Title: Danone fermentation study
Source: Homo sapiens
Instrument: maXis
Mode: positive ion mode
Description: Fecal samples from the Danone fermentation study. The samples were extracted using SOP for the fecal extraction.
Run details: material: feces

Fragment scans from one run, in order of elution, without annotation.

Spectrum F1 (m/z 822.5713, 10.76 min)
[81.032,83]|[200.119,60]|
[255.159,70]|[284.272,60]|
[496.344,88]|[685.446,60]|
[785.521,87]|[802.879,74]|
[803.223,306]|[803.556,150]|
[804.555,78]|[818.923,134]|
[819.903,196]|[820.229,265]|
[820.578,291]|[820.642,62]|
[820.928,220]|[822.566,999]

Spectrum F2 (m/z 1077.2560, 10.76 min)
[87.044,218]|[99.082,42]|
[229.142,59]|[371.248,46]|
[505.328,42]|[547.411,46]|
[737.491,46]|[1052.727,57]|
[1053.231,142]|[1053.714,75]|
[1070.921,47]|[1073.246,157]|
[1073.756,393]|[1074.266,225]|
[1074.765,290]|[1075.278,126]|
[1075.733,919]|[1077.249,999]

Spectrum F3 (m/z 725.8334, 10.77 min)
[81.032,37]|[87.044,74]|
[117.090,36]|[186.127,33]|
[200.123,29]|[233.173,31]|
[286.862,39]|[305.874,34]|
[563.384,37]|[685.436,128]|
[686.440,30]|[718.508,33]|
[723.165,97]|[723.505,132]|
[723.840,167]|[724.180,160]|
[724.244,35]|[725.832,999]

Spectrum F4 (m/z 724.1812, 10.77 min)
[87.043,363]|[157.104,151]|
[157.123,128]|[175.133,159]|
[283.257,114]|[291.212,117]|
[306.205,154]|[380.240,170]|
[389.253,137]|[447.287,160]|
[621.412,129]|[679.466,187]|
[685.441,999]|[686.434,209]|
[718.185,129]|[721.505,220]|
[722.503,187]|[724.177,457]

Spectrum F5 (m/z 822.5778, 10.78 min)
[81.030,82]|[87.043,50]|
[99.078,51]|[473.270,55]|
[802.888,73]|[803.234,105]|
[803.559,79]|[803.872,84]|
[804.260,60]|[806.544,66]|
[818.564,50]|[818.899,51]|
[819.896,243]|[820.251,60]|
[820.569,230]|[820.903,156]|
[821.059,55]|[822.570,999]

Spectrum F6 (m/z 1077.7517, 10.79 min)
[87.043,39]|[709.014,32]|
[853.591,36]|[1053.201,75]|
[1073.741,116]|[1074.262,129]|
[1074.722,37]|[1074.773,82]|
[1075.260,94]|[1075.725,501]|
[1076.042,36]|[1076.222,999]|
[1077.749,527]

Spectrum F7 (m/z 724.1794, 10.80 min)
[81.030,179]|[87.044,295]|
[101.095,176]|[117.090,350]|
[186.125,142]|[203.126,167]|
[215.145,244]|[273.184,165]|
[325.219,289]|[363.917,173]|
[438.288,220]|[447.295,143]|
[467.806,159]|[679.460,188]|
[685.441,481]|[686.442,177]|
[721.502,237]|[724.183,999]

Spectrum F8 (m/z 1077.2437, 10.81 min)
[87.045,55]|[175.131,32]|
[233.174,51]|[679.466,32]|
[853.590,55]|[1038.745,29]|
[1047.743,34]|[1048.766,36]|
[1053.224,37]|[1069.388,43]|
[1073.247,142]|[1073.744,50]|
[1074.274,127]|[1074.763,140]|
[1075.306,86]|[1075.543,45]|
[1075.725,508]|[1077.253,999]

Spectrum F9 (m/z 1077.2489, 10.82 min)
[81.031,38]|[314.184,28]|
[447.289,28]|[621.418,33]|
[679.466,29]|[970.692,27]|
[1042.504,27]|[1053.233,26]|
[1073.062,26]|[1073.278,51]|
[1073.754,93]|[1074.273,104]|
[1074.763,202]|[1074.857,32]|
[1075.270,103]|[1075.630,32]|
[1075.728,394]|[1077.246,999]

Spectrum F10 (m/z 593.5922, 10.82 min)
[90.976,127]|[249.111,65]|
[309.332,191]|[310.310,999]|
[311.288,134]|[311.316,480]|
[327.339,323]|[328.348,117]|
[365.136,103]|[460.122,69]|
[525.299,81]|[525.339,96]|
[590.403,65]|[590.724,72]|
[591.357,65]|[591.427,184]|
[591.503,143]|[593.596,829]

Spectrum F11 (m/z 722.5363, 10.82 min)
[87.043,952]|[117.091,737]|
[157.121,604]|[175.134,862]|
[186.124,783]|[233.175,431]|
[267.173,442]|[305.873,571]|
[325.221,568]|[380.247,431]|
[389.250,999]|[438.289,747]|
[438.791,787]|[447.293,528]|
[583.406,428]|[621.426,668]|
[679.460,489]|[685.438,870]

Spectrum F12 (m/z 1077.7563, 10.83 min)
[87.044,130]|[117.095,43]|
[505.336,39]|[621.418,51]|
[679.452,43]|[795.533,40]|
[1052.736,56]|[1053.238,50]|
[1073.580,45]|[1073.747,67]|
[1073.796,53]|[1074.277,163]|
[1074.765,211]|[1075.274,133]|
[1075.581,46]|[1075.719,500]|
[1076.226,569]|[1077.749,999]

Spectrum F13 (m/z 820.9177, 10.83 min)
[81.034,285]|[87.044,376]|
[99.078,381]|[117.089,484]|
[371.243,279]|[383.926,376]|
[438.285,295]|[447.290,521]|
[554.871,290]|[561.371,279]|
[683.498,290]|[738.498,312]|
[797.849,285]|[802.883,322]|
[818.186,301]|[818.582,844]|
[818.933,408]|[820.919,999]

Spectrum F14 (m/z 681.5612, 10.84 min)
[337.104,542]|[338.108,84]|
[365.136,999]|[366.138,209]|
[678.418,64]|[679.425,46]|
[681.562,427]

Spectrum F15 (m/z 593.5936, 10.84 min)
[101.070,92]|[226.941,43]|
[233.171,39]|[309.325,155]|
[310.271,55]|[310.310,891]|
[311.242,47]|[311.314,232]|
[327.340,143]|[365.134,72]|
[511.300,57]|[551.029,44]|
[589.999,48]|[590.323,44]|
[590.375,53]|[590.739,64]|
[591.376,69]|[593.601,999]

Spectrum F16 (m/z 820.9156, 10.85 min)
[87.043,437]|[117.092,377]|
[157.124,582]|[175.115,266]|
[215.151,357]|[363.910,362]|
[389.237,352]|[447.290,367]|
[496.338,261]|[563.372,331]|
[583.399,266]|[797.512,382]|
[817.557,286]|[818.245,678]|
[818.574,392]|[818.908,311]|
[819.224,316]|[820.918,999]

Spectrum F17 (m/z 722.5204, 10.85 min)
[81.031,532]|[87.044,441]|
[99.079,558]|[115.076,447]|
[117.091,999]|[175.131,594]|
[186.126,490]|[286.862,447]|
[305.871,591]|[389.260,457]|
[438.286,424]|[447.293,633]|
[467.309,483]|[496.330,852]|
[621.413,424]|[679.458,865]|
[685.431,901]|[720.508,486]

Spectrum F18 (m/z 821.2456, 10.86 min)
[87.044,502]|[101.095,417]|
[157.120,346]|[389.244,276]|
[409.268,497]|[438.802,346]|
[445.278,422]|[467.309,527]|
[496.327,326]|[505.337,372]|
[525.345,502]|[679.459,281]|
[803.227,412]|[818.220,362]|
[818.914,301]|[819.270,894]|
[819.578,367]|[821.248,999]

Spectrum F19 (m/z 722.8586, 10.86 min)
[81.030,552]|[115.074,512]|
[157.120,916]|[247.831,689]|
[273.188,815]|[305.872,999]|
[313.200,530]|[363.914,599]|
[371.243,544]|[438.285,877]|
[467.311,635]|[467.812,570]|
[496.328,919]|[505.330,541]|
[554.376,739]|[621.410,541]|
[622.425,602]|[685.442,804]

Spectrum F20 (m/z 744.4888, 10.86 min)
[77.069,124]|[87.043,346]|
[208.181,304]|[288.163,136]|
[310.283,133]|[337.101,186]|
[365.136,133]|[516.331,124]|
[680.572,127]|[724.815,124]|
[725.496,999]|[725.831,893]|
[726.163,869]|[726.491,387]|
[741.179,207]|[741.488,174]|
[742.503,632]|[742.849,558]

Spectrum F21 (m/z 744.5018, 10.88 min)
[87.043,156]|[226.951,70]|
[441.977,89]|[470.293,74]|
[686.474,71]|[725.161,89]|
[725.499,564]|[725.833,559]|
[726.163,283]|[726.508,100]|
[740.513,82]|[741.179,91]|
[741.438,89]|[741.554,97]|
[741.879,67]|[742.503,296]|
[742.847,420]|[744.505,999]

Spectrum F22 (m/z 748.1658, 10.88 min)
[337.110,119]|[349.189,88]|
[464.329,88]|[615.581,220]|
[725.503,592]|[725.837,996]|
[726.165,587]|[726.501,277]|
[726.843,134]|[744.146,195]|
[744.177,248]|[744.500,861]|
[744.832,999]|[745.171,648]|
[745.417,88]|[745.510,307]|
[746.521,78]|[746.593,205]

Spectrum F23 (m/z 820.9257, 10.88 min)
[117.090,256]|[267.177,142]|
[302.224,183]|[364.260,188]|
[408.265,142]|[409.265,157]|
[409.778,193]|[429.297,157]|
[467.315,327]|[496.330,218]|
[525.358,147]|[612.416,177]|
[621.433,155]|[737.501,213]|
[796.547,150]|[817.563,150]|
[818.559,256]|[820.917,999]

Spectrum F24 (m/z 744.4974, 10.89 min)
[87.044,286]|[203.121,64]|
[337.092,85]|[509.712,81]|
[693.483,68]|[698.672,73]|
[725.499,573]|[725.738,71]|
[725.829,514]|[726.164,222]|
[726.504,71]|[737.874,75]|
[741.557,87]|[741.620,108]|
[741.848,73]|[742.516,178]|
[742.846,440]|[744.498,999]

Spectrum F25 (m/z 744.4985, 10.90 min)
[87.045,240]|[200.119,110]|
[229.144,128]|[315.197,88]|
[365.138,94]|[512.832,76]|
[725.500,825]|[725.825,582]|
[726.166,379]|[726.767,89]|
[740.852,91]|[741.188,107]|
[741.503,159]|[741.614,88]|
[742.003,103]|[742.505,563]|
[742.848,374]|[744.502,999]

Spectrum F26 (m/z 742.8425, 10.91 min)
[81.031,443]|[87.045,350]|
[200.121,448]|[226.950,303]|
[258.162,322]|[313.196,243]|
[724.749,313]|[725.504,635]|
[725.842,584]|[726.165,415]|
[738.994,336]|[739.530,266]|
[739.600,294]|[739.783,299]|
[740.517,294]|[740.595,233]|
[741.194,495]|[742.848,999]

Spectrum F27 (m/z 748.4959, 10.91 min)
[615.584,140]|[710.513,83]|
[725.493,893]|[725.771,123]|
[725.835,790]|[726.165,674]|
[726.494,211]|[727.185,101]|
[744.490,451]|[744.764,96]|
[744.836,999]|[745.171,701]|
[745.275,101]|[745.500,483]|
[745.843,165]|[746.519,174]|
[746.783,96]|[748.499,216]

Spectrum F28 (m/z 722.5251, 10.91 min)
[87.044,539]|[99.082,786]|
[117.093,999]|[175.135,699]|
[247.830,573]|[267.179,733]|
[273.188,432]|[389.257,560]|
[409.266,755]|[447.289,880]|
[467.310,560]|[554.384,510]|
[563.379,701]|[621.419,805]|
[622.422,420]|[679.462,764]|
[680.463,604]|[685.436,586]

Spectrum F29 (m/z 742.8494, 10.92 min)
[81.034,196]|[87.045,515]|
[117.095,243]|[203.127,174]|
[437.276,168]|[475.281,187]|
[725.494,291]|[725.824,490]|
[726.175,164]|[726.527,161]|
[729.162,187]|[737.503,190]|
[739.521,168]|[739.606,171]|
[740.515,326]|[740.850,158]|
[741.184,174]|[742.850,999]

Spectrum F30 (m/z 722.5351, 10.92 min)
[87.044,511]|[99.081,460]|
[117.090,784]|[175.134,822]|
[186.125,415]|[233.176,438]|
[305.869,690]|[325.218,410]|
[389.253,594]|[402.939,375]|
[409.267,403]|[438.290,502]|
[447.289,530]|[467.316,792]|
[496.328,648]|[563.377,485]|
[621.422,999]|[679.459,613]
